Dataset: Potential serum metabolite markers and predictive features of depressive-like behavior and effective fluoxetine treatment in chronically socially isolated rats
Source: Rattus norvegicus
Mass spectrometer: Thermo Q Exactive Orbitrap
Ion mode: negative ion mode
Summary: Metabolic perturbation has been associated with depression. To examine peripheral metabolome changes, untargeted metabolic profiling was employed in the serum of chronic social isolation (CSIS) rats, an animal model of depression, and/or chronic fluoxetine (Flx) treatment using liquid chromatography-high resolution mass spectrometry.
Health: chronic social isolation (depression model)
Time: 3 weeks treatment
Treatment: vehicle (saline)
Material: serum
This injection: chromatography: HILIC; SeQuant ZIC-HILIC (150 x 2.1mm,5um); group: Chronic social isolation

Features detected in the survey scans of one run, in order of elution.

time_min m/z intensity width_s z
15.35 338.197 7.8e3 16 -
15.35 204.006 7.2e3 43 -
15.40 304.909 2.0e4 56 -
15.40 94.926 1.4e4 96 -
15.40 129.006 1.3e4 63 -
15.40 89.009 1.2e4 73 -
15.40 230.997 1.0e4 112 -
15.40 118.061 9.0e3 33 -
15.40 227.066 7.4e3 96 -
15.40 588.331 7.3e3 17 -
15.46 86.000 1.6e5 23 -
15.46 89.003 7.4e4 17 -
15.46 122.074 1.4e4 30 -
15.51 89.034 5.3e4 23 -
15.51 257.126 4.1e4 13 -
15.51 191.929 2.2e4 125 -
15.51 117.930 1.2e4 511 -
15.51 110.001 8.7e3 23 -
15.51 299.919 8.0e3 33 -
15.51 262.989 7.5e3 20 -
15.51 359.045 6.9e3 50 -
15.57 126.937 3.3e5 76 -
15.57 286.188 6.0e4 13 -
15.57 170.872 4.7e4 76 -
15.57 141.914 7.7e3 27 -
15.63 129.057 4.0e5 20 -
15.63 71.014 1.3e5 56 -
15.63 89.002 7.6e4 20 -
15.63 191.933 2.6e4 228 -
15.63 200.141 1.1e4 17 -
15.63 166.063 1.1e4 30 -
15.63 77.015 8.7e3 17 -
15.63 122.900 8.0e3 79 -
15.68 132.869 4.1e5 36 -
15.68 75.009 3.7e5 17 -
15.68 160.843 2.4e5 23 -
15.68 302.147 1.4e5 13 -
15.68 244.130 8.5e4 17 -
15.68 284.161 3.7e4 23 -
15.68 180.918 3.5e4 79 -
